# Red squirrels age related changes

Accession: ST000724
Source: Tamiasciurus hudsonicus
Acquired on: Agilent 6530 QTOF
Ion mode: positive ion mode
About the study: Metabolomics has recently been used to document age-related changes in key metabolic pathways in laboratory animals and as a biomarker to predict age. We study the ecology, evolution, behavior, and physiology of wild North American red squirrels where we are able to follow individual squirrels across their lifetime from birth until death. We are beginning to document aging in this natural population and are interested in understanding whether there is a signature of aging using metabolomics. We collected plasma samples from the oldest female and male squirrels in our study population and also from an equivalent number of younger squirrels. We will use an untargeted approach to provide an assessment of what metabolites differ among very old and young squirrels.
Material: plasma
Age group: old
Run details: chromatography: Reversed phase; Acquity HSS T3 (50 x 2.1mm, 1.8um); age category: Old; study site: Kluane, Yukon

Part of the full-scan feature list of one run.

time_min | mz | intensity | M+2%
21.89 | 299.259 | 8.6e3 | -
21.90 | 940.499 | 5.5e3 | -
21.91 | 797.383 | 5.5e3 | 31
21.91 | 121.051 | 1.5e4 | -
21.91 | 813.357 | 1.4e4 | 50
21.91 | 796.392 | 1.4e4 | -
21.91 | 289.244 | 1.1e4 | -
21.91 | 776.416 | 8.5e3 | -
21.91 | 811.358 | 8.3e3 | -
21.91 | 817.363 | 5.6e3 | -
21.91 | 810.354 | 5.5e3 | -
21.92 | 802.407 | 7.9e3 | -
21.92 | 733.412 | 3.2e3 | -
21.93 | 916.498 | 4.3e3 | 32
21.95 | 429.301 | 8.7e3 | -
21.95 | 831.507 | 5.4e3 | -
21.95 | 295.226 | 4.5e3 | -
21.95 | 353.256 | 4.3e3 | -
21.95 | 278.640 | 2.9e3 | -
21.96 | 266.640 | 1.3e4 | -
21.96 | 455.285 | 6.8e3 | -
21.96 | 329.246 | 4.8e3 | -
21.96 | 368.278 | 4.5e3 | -
21.96 | 406.296 | 4.0e3 | -
21.96 | 504.326 | 3.5e3 | -
21.96 | 343.226 | 3.0e3 | -
21.96 | 402.357 | 1.5e4 | -
21.96 | 457.294 | 1.2e4 | -
21.96 | 305.247 | 9.6e3 | -
21.96 | 454.386 | 9.3e3 | -
21.96 | 351.254 | 4.0e3 | -
21.96 | 110.009 | 3.2e3 | -
21.97 | 297.242 | 1.6e4 | -
21.97 | 141.959 | 1.5e4 | -
21.97 | 279.231 | 9.5e3 | -
21.97 | 503.334 | 8.9e3 | -
21.97 | 465.301 | 6.9e3 | -
21.97 | 307.231 | 5.0e3 | -
21.97 | 167.013 | 4.5e3 | -
21.97 | 182.983 | 3.7e3 | -
21.97 | 158.998 | 3.5e3 | -
21.97 | 435.302 | 3.2e3 | -
21.97 | 140.961 | 3.2e3 | -
21.97 | 277.214 | 3.0e3 | -
21.97 | 721.572 | 2.9e3 | -
21.98 | 443.314 | 1.6e4 | -
21.98 | 487.322 | 4.7e3 | -
21.99 | 600.280 | 7.2e3 | 39
21.99 | 892.568 | 4.2e3 | -
22.00 | 610.306 | 3.9e3 | -
22.01 | 548.299 | 1.7e4 | -
22.01 | 287.633 | 1.3e4 | -
22.01 | 547.302 | 1.0e4 | -
22.01 | 604.293 | 8.1e3 | -
22.01 | 807.965 | 6.9e3 | -
22.01 | 558.294 | 5.8e3 | -
22.01 | 546.795 | 5.5e3 | -
22.01 | 573.305 | 4.0e3 | -
22.01 | 270.280 | 3.9e3 | -
22.01 | 240.100 | 3.7e3 | -
22.01 | 806.463 | 2.9e3 | -
22.01 | 832.969 | 2.9e3 | -
22.02 | 289.632 | 1.0e4 | -
22.02 | 806.962 | 5.0e3 | -
22.02 | 287.133 | 4.5e3 | -
22.02 | 271.659 | 3.4e3 | -
22.02 | 281.644 | 3.0e3 | -
22.02 | 540.815 | 3.0e3 | -
22.02 | 810.975 | 5.9e3 | -
22.02 | 184.073 | 5.1e3 | -
22.02 | 814.484 | 4.7e3 | -
22.02 | 779.967 | 4.7e3 | -
22.02 | 559.298 | 4.5e3 | -
22.02 | 782.974 | 3.2e3 | -
22.03 | 551.312 | 1.4e4 | -
22.03 | 997.623 | 1.1e4 | -
22.03 | 560.298 | 4.8e3 | -
22.03 | 518.791 | 4.6e3 | -
22.03 | 777.954 | 3.4e3 | -
22.03 | 789.953 | 3.2e3 | -
22.04 | 518.308 | 9.6e3 | -
22.04 | 301.216 | 8.3e3 | -
22.04 | 563.311 | 4.1e3 | -
22.04 | 375.251 | 3.6e3 | -
22.04 | 532.806 | 3.4e3 | -
22.04 | 791.968 | 3.2e3 | -
22.04 | 373.402 | 3.1e3 | -
22.04 | 963.638 | 3.0e3 | -
22.04 | 959.606 | 2.9e3 | -
22.05 | 260.639 | 1.7e4 | -
22.05 | 258.624 | 9.9e3 | -
22.05 | 590.321 | 9.7e3 | 12
22.05 | 300.634 | 6.3e3 | -
22.05 | 530.292 | 5.4e3 | -
22.05 | 269.626 | 3.4e3 | -
22.05 | 299.633 | 3.4e3 | -
22.05 | 499.285 | 3.1e3 | -
22.05 | 301.632 | 3.0e3 | -
22.05 | 303.648 | 2.9e3 | -
22.06 | 363.297 | 3.4e3 | -
22.06 | 404.258 | 2.9e3 | -
22.07 | 524.277 | 1.7e4 | -
22.07 | 270.624 | 9.0e3 | -
22.07 | 531.341 | 4.5e3 | -
22.07 | 380.258 | 3.6e3 | -
22.07 | 380.333 | 3.6e3 | -
22.07 | 101.965 | 3.3e3 | -
22.07 | 404.253 | 3.1e3 | -
22.07 | 526.296 | 1.7e4 | -
22.07 | 126.984 | 3.9e3 | -
22.07 | 556.338 | 3.9e3 | -
22.07 | 409.301 | 2.8e3 | -
22.08 | 99.969 | 7.9e3 | -
22.08 | 140.994 | 7.7e3 | -
22.08 | 508.340 | 6.7e3 | -
22.08 | 305.245 | 6.5e3 | -
22.08 | 421.291 | 4.9e3 | -
22.08 | 331.231 | 3.6e3 | -
22.08 | 309.226 | 3.1e3 | -
22.09 | 438.355 | 1.4e4 | -
22.09 | 253.181 | 1.3e4 | -
22.09 | 275.163 | 1.2e4 | -
22.09 | 424.363 | 1.1e4 | -
22.09 | 145.954 | 9.7e3 | -
22.09 | 116.986 | 6.2e3 | -
22.09 | 371.269 | 4.3e3 | -
22.09 | 457.299 | 3.4e3 | -
22.09 | 245.159 | 3.2e3 | -
22.09 | 721.574 | 3.1e3 | -
22.09 | 239.150 | 3.0e3 | -
22.10 | 311.255 | 9.6e3 | -
22.10 | 407.335 | 7.2e3 | -
22.10 | 459.312 | 6.7e3 | -
22.10 | 534.355 | 6.3e3 | -
22.10 | 189.620 | 5.2e3 | -
22.10 | 415.299 | 5.2e3 | -
22.10 | 353.198 | 4.4e3 | -
22.10 | 344.315 | 4.4e3 | -
22.10 | 335.256 | 3.7e3 | -
22.10 | 329.266 | 3.6e3 | -
22.10 | 142.988 | 3.2e3 | -
22.11 | 451.361 | 1.1e4 | -
22.11 | 283.177 | 3.3e3 | -
22.12 | 512.417 | 1.6e4 | -
22.12 | 289.633 | 9.7e3 | -
22.12 | 604.294 | 5.8e3 | -
22.12 | 428.771 | 5.5e3 | -
22.12 | 287.134 | 4.4e3 | -
22.12 | 271.657 | 3.0e3 | -
22.12 | 807.964 | 1.5e4 | -
22.12 | 801.985 | 1.3e4 | -
22.12 | 287.632 | 8.8e3 | -
22.12 | 806.964 | 7.6e3 | -
22.12 | 547.800 | 6.5e3 | -
22.12 | 546.798 | 5.9e3 | -
22.13 | 810.977 | 8.3e3 | -
22.13 | 819.963 | 3.7e3 | -
22.17 | 551.315 | 1.2e4 | -
22.17 | 560.300 | 4.9e3 | -
22.17 | 561.396 | 1.6e4 | 12
22.17 | 955.579 | 1.4e4 | 19
22.17 | 979.576 | 1.0e4 | 23
22.17 | 518.790 | 7.9e3 | -
22.17 | 605.422 | 7.4e3 | -
22.17 | 556.440 | 4.9e3 | -
22.18 | 590.321 | 6.1e3 | -
22.18 | 530.793 | 4.8e3 | -
22.18 | 790.971 | 2.8e3 | -
22.19 | 995.609 | 1.5e4 | -
22.19 | 786.975 | 8.2e3 | -
22.19 | 535.345 | 7.0e3 | -
22.19 | 429.779 | 5.8e3 | -
22.19 | 265.252 | 5.5e3 | -
22.19 | 258.624 | 5.1e3 | -
22.19 | 184.073 | 4.6e3 | -
22.19 | 778.974 | 3.7e3 | -
22.19 | 649.448 | 3.5e3 | -
22.19 | 795.964 | 3.1e3 | -
22.19 | 269.247 | 2.9e3 | -
22.20 | 515.311 | 1.2e4 | -
22.20 | 536.303 | 8.3e3 | -
22.20 | 774.975 | 7.2e3 | -
22.20 | 417.779 | 6.6e3 | -
22.20 | 276.634 | 5.3e3 | -
22.20 | 297.148 | 4.8e3 | -
22.20 | 537.300 | 4.3e3 | -
22.20 | 398.220 | 3.7e3 | -
22.20 | 665.441 | 3.4e3 | -
22.20 | 763.476 | 3.1e3 | -
22.20 | 506.791 | 3.0e3 | -
22.21 | 556.338 | 7.7e3 | -
22.21 | 240.100 | 3.6e3 | -
22.21 | 419.278 | 2.9e3 | -
22.22 | 454.294 | 1.5e4 | -
22.22 | 463.304 | 1.3e4 | -
22.22 | 868.566 | 8.7e3 | 19
22.22 | 476.278 | 5.2e3 | -
22.22 | 580.321 | 4.1e3 | -
22.22 | 339.223 | 4.0e3 | -
22.22 | 273.647 | 3.0e3 | -
22.22 | 393.232 | 1.7e4 | -
22.22 | 373.236 | 1.2e4 | -
22.22 | 410.259 | 1.1e4 | -
22.22 | 531.327 | 6.2e3 | -
22.22 | 892.565 | 3.7e3 | -
22.22 | 576.284 | 3.6e3 | -
22.22 | 421.292 | 3.6e3 | -
22.22 | 894.577 | 2.9e3 | -
22.23 | 399.247 | 7.7e3 | -
22.23 | 353.178 | 5.9e3 | -
22.23 | 532.334 | 4.1e3 | -
22.23 | 297.241 | 3.8e3 | -
22.23 | 600.280 | 3.5e3 | -
22.24 | 569.341 | 1.9e4 | -
22.24 | 305.247 | 6.5e3 | -
22.24 | 333.247 | 3.7e3 | -
22.24 | 301.639 | 2.8e3 | -
22.25 | 292.655 | 9.3e3 | -
22.25 | 140.995 | 7.8e3 | -
22.25 | 437.305 | 6.4e3 | -
22.25 | 116.986 | 5.2e3 | -
22.25 | 882.582 | 5.0e3 | -
22.26 | 141.959 | 1.1e4 | -
22.26 | 145.954 | 1.1e4 | -
22.26 | 382.292 | 8.2e3 | -
22.26 | 590.424 | 7.6e3 | -
22.26 | 504.310 | 7.0e3 | -
22.26 | 721.571 | 5.5e3 | -
22.26 | 167.013 | 4.0e3 | -
22.26 | 202.111 | 3.9e3 | -
22.26 | 529.356 | 3.9e3 | -
22.26 | 101.965 | 3.5e3 | -
22.26 | 461.781 | 3.3e3 | -
22.26 | 182.983 | 3.0e3 | -
22.27 | 99.969 | 9.1e3 | -
22.27 | 263.236 | 7.9e3 | -
22.27 | 396.210 | 6.2e3 | -
22.27 | 510.354 | 6.0e3 | -
22.27 | 329.248 | 5.1e3 | -
22.27 | 142.990 | 4.0e3 | -
22.27 | 126.986 | 3.2e3 | -
22.27 | 340.284 | 3.2e3 | -
22.27 | 397.233 | 3.1e3 | -
22.27 | 428.771 | 3.0e3 | -
22.27 | 505.320 | 2.8e3 | -
22.27 | 634.452 | 7.2e3 | -
22.27 | 363.253 | 6.3e3 | -
22.27 | 678.476 | 5.7e3 | -
22.27 | 449.777 | 5.1e3 | -
22.27 | 329.177 | 4.2e3 | -
22.28 | 683.434 | 1.8e4 | 14
22.28 | 570.355 | 1.5e4 | -
22.28 | 727.460 | 1.4e4 | -
22.28 | 297.148 | 1.3e4 | -
22.28 | 275.634 | 7.1e3 | -
22.28 | 298.146 | 5.9e3 | -
22.28 | 580.293 | 5.9e3 | -
22.28 | 296.148 | 4.1e3 | -
22.28 | 767.507 | 3.1e3 | -
22.28 | 586.310 | 3.0e3 | -
22.29 | 524.801 | 1.8e4 | -
22.29 | 771.964 | 1.7e4 | -
22.29 | 276.634 | 1.7e4 | -
22.29 | 765.985 | 1.5e4 | -
22.29 | 771.479 | 1.4e4 | -
22.29 | 770.964 | 7.9e3 | -
22.29 | 523.801 | 5.5e3 | -
22.29 | 815.511 | 4.9e3 | -
22.29 | 770.464 | 3.8e3 | -
22.30 | 996.665 | 3.2e3 | -
22.32 | 859.540 | 3.5e3 | 23
22.33 | 972.608 | 3.9e3 | -
22.34 | 975.640 | 1.1e4 | -
22.34 | 775.984 | 9.1e3 | -
22.34 | 971.607 | 7.7e3 | 22
22.34 | 537.308 | 6.8e3 | -
22.34 | 778.989 | 4.3e3 | -
22.34 | 784.973 | 4.0e3 | -
22.34 | 655.335 | 3.8e3 | 28
22.34 | 494.294 | 3.8e3 | -
22.34 | 611.308 | 3.6e3 | -
22.34 | 977.653 | 3.0e3 | -
22.35 | 787.985 | 9.2e3 | -
22.35 | 528.821 | 7.7e3 | -
22.35 | 476.277 | 7.3e3 | -
22.35 | 997.624 | 5.2e3 | -
22.35 | 796.972 | 4.8e3 | -
22.35 | 417.753 | 4.0e3 | -
22.35 | 699.364 | 3.9e3 | -
22.35 | 801.491 | 3.6e3 | -
22.35 | 468.351 | 3.0e3 | -
22.35 | 508.330 | 2.9e3 | -
22.35 | 743.395 | 2.8e3 | -
22.36 | 549.327 | 9.2e3 | -
22.36 | 277.633 | 6.7e3 | -
22.36 | 790.990 | 4.6e3 | -
22.36 | 551.317 | 3.6e3 | -
22.36 | 503.301 | 3.1e3 | -
22.37 | 526.297 | 9.7e3 | -
22.37 | 301.642 | 7.9e3 | -
22.37 | 302.641 | 3.4e3 | -
22.37 | 341.267 | 1.1e4 | -
22.37 | 299.259 | 7.9e3 | -
22.37 | 553.330 | 4.7e3 | -
22.37 | 484.437 | 4.6e3 | -
22.37 | 300.642 | 3.4e3 | -
22.38 | 321.241 | 1.2e4 | -
22.38 | 534.350 | 8.0e3 | -
22.38 | 140.996 | 7.5e3 | -
22.38 | 335.257 | 5.9e3 | -
22.38 | 329.179 | 5.4e3 | -
22.38 | 577.323 | 4.9e3 | -
22.38 | 561.312 | 4.5e3 | -
22.38 | 586.310 | 4.0e3 | -
22.38 | 167.013 | 3.7e3 | -
22.38 | 433.301 | 3.6e3 | -
22.38 | 487.348 | 3.4e3 | -
22.38 | 576.295 | 3.4e3 | -
22.38 | 305.241 | 3.2e3 | -
22.38 | 562.327 | 3.2e3 | -
22.38 | 648.390 | 3.1e3 | -
22.39 | 385.293 | 1.8e4 | -
22.39 | 145.955 | 1.1e4 | -
22.39 | 99.970 | 9.7e3 | -
22.39 | 141.960 | 9.5e3 | -
22.39 | 309.240 | 8.7e3 | -
22.39 | 313.643 | 5.7e3 | -
22.39 | 302.245 | 4.8e3 | -
22.39 | 543.323 | 4.2e3 | -
22.39 | 116.986 | 4.1e3 | -
22.39 | 101.965 | 3.7e3 | -
22.39 | 142.990 | 3.4e3 | -
22.39 | 566.325 | 3.3e3 | -
22.39 | 411.317 | 3.2e3 | -
22.39 | 168.983 | 3.0e3 | -
22.39 | 365.267 | 2.8e3 | -
22.40 | 506.359 | 1.2e4 | -
22.40 | 280.264 | 1.0e4 | -
22.40 | 532.338 | 8.8e3 | -
22.40 | 389.301 | 4.1e3 | -
22.40 | 602.295 | 3.2e3 | -
22.41 | 473.345 | 1.2e4 | -
22.41 | 553.324 | 7.7e3 | -
22.41 | 552.814 | 4.5e3 | -
22.41 | 789.492 | 3.6e3 | -
22.41 | 472.351 | 3.3e3 | -
22.42 | 805.008 | 1.4e4 | -
22.42 | 548.814 | 5.0e3 | -
22.42 | 625.454 | 3.9e3 | -
22.42 | 533.836 | 3.7e3 | -
22.42 | 550.816 | 1.8e4 | -
22.42 | 810.989 | 1.5e4 | -
22.42 | 549.316 | 1.1e4 | -
22.42 | 517.373 | 8.1e3 | -
22.42 | 809.984 | 6.4e3 | -
22.42 | 803.501 | 6.3e3 | -
22.42 | 812.988 | 4.8e3 | -
22.43 | 803.999 | 2.9e3 | -
22.44 | 561.394 | 7.5e3 | -
22.45 | 605.422 | 6.5e3 | -
22.45 | 504.339 | 6.4e3 | -
22.46 | 354.410 | 1.5e4 | -
22.46 | 780.976 | 8.8e3 | -
22.46 | 959.610 | 8.4e3 | -
22.46 | 649.450 | 5.7e3 | -
22.46 | 781.978 | 3.9e3 | -
22.46 | 693.476 | 3.9e3 | -
22.47 | 290.640 | 1.2e4 | -
22.47 | 520.807 | 1.2e4 | -
22.47 | 529.795 | 4.3e3 | -
22.47 | 737.503 | 3.0e3 | -
22.47 | 272.666 | 2.8e3 | -
22.47 | 536.370 | 1.6e4 | -
22.47 | 259.632 | 1.0e4 | -
22.47 | 288.642 | 9.9e3 | -
22.47 | 606.310 | 6.3e3 | -
22.47 | 970.672 | 5.4e3 | -
22.47 | 530.305 | 4.7e3 | -
22.47 | 552.822 | 4.0e3 | -
22.47 | 449.324 | 3.5e3 | -
22.48 | 560.314 | 5.9e3 | -
22.48 | 617.278 | 4.7e3 | -
22.48 | 455.351 | 4.3e3 | -
22.48 | 288.141 | 4.1e3 | -
22.48 | 559.357 | 3.5e3 | -
22.48 | 514.353 | 3.4e3 | -
22.49 | 513.357 | 1.0e4 | -
22.49 | 543.325 | 5.2e3 | -
22.49 | 267.647 | 4.7e3 | -
22.49 | 568.337 | 4.4e3 | -
22.50 | 308.192 | 1.4e4 | -
22.50 | 267.164 | 1.0e4 | -
22.50 | 602.299 | 6.9e3 | -
22.50 | 612.325 | 6.3e3 | -
22.50 | 329.245 | 5.0e3 | -
22.50 | 394.759 | 4.3e3 | -
22.50 | 566.331 | 3.9e3 | -
22.50 | 328.160 | 3.4e3 | -
22.50 | 806.491 | 3.4e3 | 44
22.50 | 324.162 | 3.4e3 | -
